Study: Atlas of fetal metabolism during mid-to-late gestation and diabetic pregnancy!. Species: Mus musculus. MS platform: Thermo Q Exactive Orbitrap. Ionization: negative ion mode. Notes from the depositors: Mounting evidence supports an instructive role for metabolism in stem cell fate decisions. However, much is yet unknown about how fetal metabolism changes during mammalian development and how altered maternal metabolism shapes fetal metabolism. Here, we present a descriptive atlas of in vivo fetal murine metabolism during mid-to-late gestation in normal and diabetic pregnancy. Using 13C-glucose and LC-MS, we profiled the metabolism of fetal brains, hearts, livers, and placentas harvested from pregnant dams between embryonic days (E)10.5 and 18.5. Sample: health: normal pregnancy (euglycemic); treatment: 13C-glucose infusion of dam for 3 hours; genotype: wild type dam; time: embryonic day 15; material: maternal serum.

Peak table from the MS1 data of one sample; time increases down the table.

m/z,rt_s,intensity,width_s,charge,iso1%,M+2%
373.064,759,9.7e4,27,1,15,-
156.076,759,9.0e4,23,-,-,-
355.054,759,5.0e4,30,-,-,-
362.146,759,4.9e4,34,-,-,-
251.093,759,4.6e4,27,-,-,-
489.155,759,4.3e4,23,1,25,-
739.401,759,3.3e4,14,-,-,-
587.271,759,2.9e4,17,-,-,-
184.951,759,2.8e4,187,-,-,-
580.283,759,2.8e4,23,-,-,-
433.172,759,2.6e4,17,-,-,-
273.060,759,2.4e4,27,-,-,-
547.175,759,2.3e4,17,-,-,-
329.070,759,2.1e4,20,-,-,-
184.968,759,1.9e4,27,-,-,-
559.281,759,1.8e4,14,-,-,-
581.263,759,1.8e4,17,-,-,-
354.058,759,1.7e4,24,-,-,-
309.036,759,1.7e4,27,-,-,-
235.078,762,1.8e5,34,1,8,-
182.991,762,1.1e5,34,-,-,-
279.067,762,1.1e5,34,1,11,-
451.041,762,5.3e4,34,1,22,-
455.013,762,4.1e4,34,-,-,-
173.114,762,2.8e4,20,-,-,-
485.024,762,2.7e4,27,-,-,-
407.047,762,2.5e4,30,-,-,-
173.117,762,2.3e4,27,-,-,-
186.112,762,2.3e4,330,-,-,-
395.046,762,2.1e4,30,-,-,-
104.998,762,2.0e4,155,-,-,-
182.956,766,9.3e4,126,-,-,-
301.049,766,7.6e4,34,-,-,-
173.080,766,6.9e4,27,-,-,-
315.044,766,4.5e4,34,-,-,-
377.036,766,3.3e4,34,-,-,-
251.052,766,2.8e4,34,-,-,-
184.953,766,2.6e4,40,-,-,-
476.994,766,2.1e4,34,-,-,-
317.023,766,1.9e4,34,-,-,-
417.028,766,1.9e4,27,-,-,-
337.026,766,1.7e4,30,-,-,-
380.904,769,2.5e4,109,-,-,-
184.891,769,2.4e4,73,-,-,-
164.982,773,4.1e4,78,-,-,-
198.953,776,2.1e5,158,-,-,-
317.872,776,4.0e4,17,-,-,-
383.212,776,4.0e4,24,-,-,-
361.230,776,3.4e4,24,-,-,-
242.960,776,2.8e4,59,-,-,-
112.936,783,4.5e5,17,-,-,-
94.991,783,1.6e5,34,-,-,-
285.096,783,5.3e4,24,-,-,-
375.246,783,4.0e4,17,-,-,-
192.074,783,3.1e4,24,-,-,-
170.092,783,2.8e4,21,-,-,-
188.116,783,2.5e4,24,-,-,-
196.974,783,2.4e4,14,-,-,-
369.069,783,2.3e4,21,-,-,-
387.080,783,2.1e4,21,-,-,-
209.101,786,3.4e5,24,1,7,-
249.093,786,7.6e4,21,-,-,-
183.027,786,6.2e4,14,-,-,-
307.078,786,6.2e4,24,-,-,-
293.083,786,5.2e4,21,-,-,-
397.227,786,4.1e4,17,-,-,-
315.065,786,4.0e4,24,-,-,-
398.206,786,3.5e4,21,-,-,-
225.074,786,3.2e4,24,-,-,-
329.059,786,2.5e4,24,-,-,-
142.049,786,2.2e4,379,-,-,-
391.051,786,1.8e4,21,-,-,-
360.867,786,1.8e4,105,-,-,-
187.090,786,1.8e4,21,-,-,-
376.162,786,1.7e4,17,-,-,-
271.101,786,1.7e4,21,-,-,-
163.986,790,1.9e4,83,-,-,-
258.920,793,1.4e5,179,-,-,-
182.937,793,1.1e5,110,-,-,-
184.933,793,3.7e4,82,-,-,-
300.902,793,1.9e4,226,-,-,-
264.942,793,1.7e4,56,-,-,-
276.931,796,1.3e5,108,-,-,-
257.924,796,4.1e4,108,-,-,-
185.026,796,3.7e4,151,-,-,-
280.902,796,3.2e4,133,-,-,-
160.968,796,2.6e4,138,-,-,-
259.919,796,2.4e4,172,-,-,-
298.912,800,1.5e5,133,1,18,-
220.935,800,1.2e5,112,-,-,-
320.894,800,6.6e4,116,-,-,-
197.956,800,5.3e4,145,-,-,-
275.934,800,3.5e4,123,-,-,-
260.928,800,3.2e4,105,-,-,-
219.938,800,3.2e4,119,-,-,-
199.952,800,2.5e4,137,-,-,-
277.930,800,2.4e4,105,-,-,-
319.898,800,2.0e4,141,-,-,-
254.980,804,2.0e5,18,-,-,-
238.985,804,3.9e4,14,-,-,-
216.927,804,2.1e4,137,-,-,-
378.878,804,1.7e4,66,-,-,-
182.898,807,9.6e4,38,-,-,-
297.916,807,4.1e4,116,-,-,-
196.927,807,3.6e4,179,-,-,-
288.986,807,3.0e4,18,-,-,-
270.975,807,2.1e4,18,-,-,-
214.938,807,1.8e4,169,-,-,-
136.960,811,4.3e4,189,-,-,-
184.989,811,2.7e4,45,-,-,-
360.886,811,2.4e4,197,-,-,-
358.879,814,3.4e4,126,-,-,-
286.012,814,2.8e4,165,-,-,-
398.871,814,2.6e4,147,-,-,-
174.916,814,2.1e4,197,-,-,-
118.950,818,6.9e4,200,-,-,-
180.951,818,2.0e4,189,-,-,-
337.897,818,1.9e4,151,-,-,-
94.991,821,2.4e5,35,-,-,-
171.076,821,3.0e4,215,-,-,-
311.167,821,2.4e4,309,-,-,-
182.955,825,8.2e4,56,-,-,-
335.901,825,2.4e4,119,-,-,-
260.873,828,3.4e5,18,-,-,-
398.822,828,1.9e5,18,-,-,-
118.941,828,1.0e5,25,-,-,-
282.854,828,9.0e4,21,-,-,-
336.897,828,7.6e4,130,-,-,-
420.804,828,5.2e4,18,-,-,-
378.842,828,4.1e4,21,-,-,-
198.907,828,4.1e4,14,-,-,-
358.836,828,4.0e4,18,-,-,-
358.849,828,3.4e4,21,-,-,-
471.959,828,3.0e4,18,-,-,-
442.786,828,2.9e4,18,-,-,-
276.846,828,2.7e4,18,-,-,-
380.831,828,2.7e4,28,-,-,-
342.863,828,2.3e4,18,-,-,-
298.828,828,2.0e4,18,-,-,-
272.882,832,3.0e4,42,-,-,-
261.006,832,2.8e4,18,-,-,-
322.847,832,2.7e4,18,-,-,-
240.895,832,2.2e4,21,-,-,-
280.859,832,2.1e4,18,-,-,-
182.941,832,1.8e4,46,-,-,-
388.818,832,1.8e4,18,-,-,-
252.923,835,4.9e4,50,-,-,-
340.838,839,3.2e5,18,-,-,-
158.924,839,2.0e5,21,-,-,-
174.945,839,1.1e5,120,-,-,-
362.820,839,1.0e5,18,-,-,-
182.896,839,9.5e4,35,-,-,-
184.893,839,3.1e4,127,-,-,-
384.802,839,3.1e4,18,-,-,-
438.815,839,3.0e4,21,-,-,-
551.925,839,2.7e4,18,-,-,-
356.812,839,2.5e4,18,-,-,-
320.861,839,2.4e4,18,-,-,-
378.794,839,2.1e4,18,-,-,-
460.797,839,1.9e4,18,-,-,-
270.007,842,4.4e4,21,-,-,-
360.825,842,1.7e4,21,-,-,-
184.988,846,3.1e4,53,-,-,-
411.088,846,1.8e4,120,-,-,-
185.028,853,2.5e4,67,-,-,-
94.991,857,3.3e5,35,-,-,-
158.942,860,8.8e4,204,-,-,-
236.920,860,2.2e4,172,-,-,-
343.062,860,1.8e4,123,-,-,-
182.996,867,3.0e4,60,-,-,-
234.931,867,1.7e4,183,-,-,-
94.991,871,3.6e5,14,-,-,-
183.030,878,6.5e4,39,-,-,-
182.930,878,5.9e4,53,-,-,-
168.048,878,4.9e4,389,-,-,-
184.952,878,2.4e4,56,-,-,-
232.923,882,6.5e4,109,-,-,-
430.871,885,3.2e4,106,-,-,-
406.900,889,1.6e5,120,1,21,8
173.956,889,6.3e4,120,-,-,-
194.939,889,4.4e4,169,-,-,-
94.991,892,4.2e5,25,-,-,-
182.897,892,9.3e4,53,-,-,-
182.987,892,9.1e4,60,-,-,-
184.931,892,3.8e4,130,-,-,-
312.902,892,1.9e4,148,-,-,-
354.902,892,1.7e4,109,-,-,-
206.045,896,1.1e5,200,-,-,-
330.912,896,1.8e4,141,-,-,-
328.924,899,2.8e5,130,-,-,-
174.953,899,3.9e4,123,-,-,-
156.953,899,2.5e4,165,-,-,-
154.946,902,7.3e4,130,-,-,-
408.888,902,2.4e4,145,-,-,-
198.948,902,2.0e4,123,-,-,-
94.991,906,4.6e5,14,-,-,-
182.938,906,7.4e4,25,-,-,-
388.890,906,1.8e4,116,-,-,-
182.989,910,9.6e4,81,-,-,-
183.027,910,8.6e4,35,-,-,-
392.862,910,7.9e4,102,1,25,-
251.946,910,3.7e4,130,-,-,-
316.881,910,1.8e4,106,-,-,-
250.036,913,9.1e4,200,-,-,-
185.025,913,2.7e4,60,-,-,-
352.894,913,2.4e4,148,-,-,-
330.858,913,1.8e4,116,-,-,-
250.947,917,3.4e5,138,-,-,-
332.895,917,7.1e4,116,-,-,-
414.843,917,6.9e4,113,1,22,-
154.958,917,6.1e4,134,-,-,-
329.923,917,4.4e4,123,-,-,-
182.978,917,3.5e4,39,-,-,-
330.920,917,2.6e4,113,-,-,-
498.825,917,2.4e4,119,-,-,-
314.885,920,1.7e5,123,-,-,-
235.952,920,2.9e4,102,-,-,-
182.981,920,2.6e4,70,-,-,-
94.991,924,5.0e5,14,-,-,-
172.969,924,2.7e5,148,-,-,-
270.892,924,2.4e4,102,-,-,-
370.850,924,2.3e4,105,-,-,-
154.971,927,2.9e4,95,-,-,-
436.825,927,2.9e4,109,-,-,-
416.831,927,2.7e4,113,-,-,-
252.943,927,2.5e4,120,-,-,-
114.950,927,1.9e4,237,-,-,-
232.936,927,1.8e4,131,-,-,-
315.884,931,3.0e4,130,-,-,-
254.918,934,2.2e5,127,-,-,-
232.948,934,1.7e4,102,-,-,-
336.867,938,7.0e4,130,-,-,-
255.918,938,2.4e4,127,-,-,-
254.930,938,1.8e4,81,-,-,-
392.833,938,1.7e4,98,-,-,-
182.986,941,7.0e4,17,-,-,-
290.028,941,5.5e4,173,-,-,-
420.850,941,2.0e4,127,-,-,-
536.781,941,1.8e4,81,-,-,-
156.950,941,1.7e4,134,-,-,-
316.043,941,1.7e4,180,-,-,-
354.877,945,1.2e5,116,-,-,-
272.018,945,3.7e4,183,-,-,-
240.889,945,2.2e4,183,-,-,-
356.865,945,1.7e4,88,-,-,-
94.991,948,5.3e5,28,-,-,-
520.807,948,3.8e4,95,-,-,-
294.910,952,6.1e4,77,-,-,-
276.900,952,3.6e4,74,-,-,-
185.027,952,3.2e4,60,-,-,-
95.004,952,2.0e4,70,-,-,-
542.789,952,1.9e4,46,-,-,-
194.951,955,1.5e5,116,-,-,-
224.914,955,9.3e4,137,-,-,-
376.859,955,8.9e4,77,-,-,-
476.816,955,2.0e4,49,-,-,-
326.850,955,1.8e4,39,-,-,-
342.871,959,3.9e4,39,-,-,-
288.895,959,3.3e4,39,-,-,-
260.922,959,3.0e4,53,-,-,-
200.941,959,2.6e4,299,-,-,-
290.887,959,2.1e4,28,-,-,-
204.912,962,2.3e5,63,-,-,-
312.010,962,7.4e4,105,-,-,-
460.841,962,4.0e4,39,-,-,-
442.830,962,3.3e4,35,-,-,-
316.892,962,3.1e4,39,-,-,-
320.890,962,3.0e4,49,-,-,-
365.864,962,2.5e4,21,-,-,-
176.940,962,2.2e4,77,-,-,-
437.823,962,2.1e4,21,-,-,-
386.845,962,1.7e4,46,-,-,-
244.905,966,1.8e5,46,-,-,-
310.876,966,1.6e5,35,-,-,-
182.898,966,7.4e4,14,-,-,-
264.907,966,7.2e4,56,-,-,-
234.944,966,5.6e4,49,-,-,-
377.981,966,5.3e4,59,-,-,-
482.822,966,4.0e4,25,-,-,-
323.873,966,3.8e4,32,1,34,-
426.853,966,3.6e4,32,-,-,-
343.869,966,3.1e4,25,-,-,-
355.877,966,2.7e4,74,-,-,-
382.864,966,2.5e4,25,-,-,-
72.968,966,2.5e4,194,-,-,-
426.833,966,2.3e4,21,-,-,-
418.846,966,2.2e4,18,-,-,-
350.869,969,1.3e5,32,-,-,-
183.030,969,5.6e4,24,-,-,-
335.881,969,5.0e4,14,-,-,-
300.915,969,4.8e4,35,-,-,-
429.836,969,4.7e4,18,-,-,-
330.879,969,4.6e4,32,-,-,-
421.848,969,4.4e4,14,-,-,-
160.948,969,3.8e4,123,-,-,-
417.974,969,2.8e4,35,-,-,-
449.832,969,2.7e4,14,-,-,-
348.871,969,1.8e4,21,-,-,-
416.840,973,1.3e5,21,-,-,-
182.956,973,7.7e4,25,-,-,-
370.871,973,5.9e4,28,-,-,-
456.833,973,5.5e4,17,-,-,-
436.843,973,5.3e4,17,-,-,-
320.901,973,4.5e4,14,-,-,-
318.887,973,4.2e4,14,-,-,-
434.854,973,4.0e4,14,-,-,-
474.830,973,3.9e4,11,-,-,-
540.817,973,3.9e4,14,-,-,-
500.822,973,2.8e4,14,-,-,-
94.991,976,5.3e5,31,-,-,-
373.883,976,8.0e4,17,-,-,-
417.860,976,7.6e4,14,-,-,-
384.874,976,6.2e4,17,-,-,-
333.897,976,5.5e4,24,-,-,-
432.856,976,3.3e4,21,-,-,-
640.777,976,2.6e4,14,-,-,-
452.850,980,5.5e4,20,-,-,-
101.059,983,3.6e5,272,-,-,-
182.935,983,1.3e5,47,-,-,-
82.972,983,7.3e4,46,-,-,-
152.034,983,6.4e4,396,-,-,-
184.932,983,5.1e4,27,-,-,-
135.044,983,3.7e4,389,-,-,-
664.778,983,2.9e4,13,-,-,-
122.951,986,4.1e5,13,-,-,-
683.436,986,1.7e5,27,-,-,-
789.400,986,1.2e5,27,-,-,-
838.054,986,9.9e4,23,-,-,-
182.954,986,8.2e4,183,-,-,-
160.963,986,7.0e4,24,-,-,-
178.974,986,5.0e4,55,-,-,-
105.054,986,3.0e4,392,-,-,-
188.927,990,4.1e5,30,-,-,-
200.956,990,2.6e5,36,-,-,-
792.737,990,4.5e4,13,-,-,-
101.011,993,3.8e5,17,-,-,-
100.987,993,3.5e5,33,-,-,-
266.928,993,2.1e5,36,-,-,-
897.702,993,1.7e5,27,-,-,-
332.899,993,1.7e5,26,-,-,-
207.027,993,1.4e5,26,-,-,-
171.138,993,5.5e4,403,-,-,-
122.971,997,5.3e5,29,-,-,-
771.739,997,4.6e5,26,-,-,-
166.980,997,3.1e5,26,-,-,-
166.934,997,3.0e5,26,-,-,-
122.959,997,2.7e5,13,-,-,-
162.982,997,2.5e5,30,-,-,-
190.953,997,2.5e5,26,-,-,-
140.958,997,2.2e5,26,-,-,-
335.056,997,2.2e5,23,-,-,-
184.940,997,2.0e5,23,-,-,-
877.703,997,2.0e5,27,-,-,-
401.077,997,1.8e5,20,-,-,-
166.948,997,1.8e5,20,-,-,-
696.774,997,1.8e5,26,-,-,-
162.902,997,1.8e5,23,-,-,-
163.993,997,1.8e5,23,-,-,-
162.951,997,1.6e5,26,-,-,-
184.975,997,1.3e5,26,-,-,-
739.257,997,1.3e5,20,-,-,-
144.956,997,1.2e5,29,-,-,-
950.683,997,1.1e5,27,-,-,-
306.921,997,1.1e5,20,-,-,-
983.667,997,9.9e4,27,-,-,-
895.363,997,9.9e4,23,-,-,-
183.028,997,9.8e4,91,-,-,-
158.942,997,9.7e4,26,-,-,-
389.875,1000,5.8e5,16,-,-,-
654.785,1000,5.7e5,16,-,-,-
632.789,1000,5.4e5,29,-,-,-
526.825,1000,4.9e5,20,-,-,-
100.957,1000,4.6e5,20,-,-,-
738.753,1000,4.5e5,30,-,-,-
908.704,1000,4.3e5,20,-,-,-
303.908,1000,4.1e5,20,-,-,-
147.961,1000,4.0e5,29,-,-,-
100.987,1000,3.6e5,33,-,-,-
791.736,1000,3.3e5,30,-,-,-
399.882,1000,3.2e5,20,-,-,-
802.737,1000,2.8e5,26,-,-,-
162.937,1000,2.7e5,23,-,-,-
164.976,1000,2.7e5,26,-,-,-
643.793,1000,2.5e5,13,-,-,-
81.989,1000,2.5e5,26,-,-,-
707.766,1000,2.3e5,13,-,-,-
202.951,1000,2.2e5,23,-,-,-
166.898,1000,2.2e5,23,-,-,-
400.653,1000,2.1e5,13,-,-,-
270.978,1000,2.0e5,26,-,-,-
205.964,1000,1.9e5,16,-,-,-
560.313,1000,1.9e5,16,-,-,-
754.078,1000,1.9e5,27,-,-,-
760.749,1000,1.8e5,23,-,-,-
613.295,1000,1.8e5,16,-,-,-
91.637,1000,1.8e5,16,-,-,-
431.866,1000,1.7e5,13,-,-,-
376.905,1000,1.7e5,23,-,-,-
362.890,1000,1.7e5,20,-,-,-
184.899,1000,1.7e5,26,-,-,-
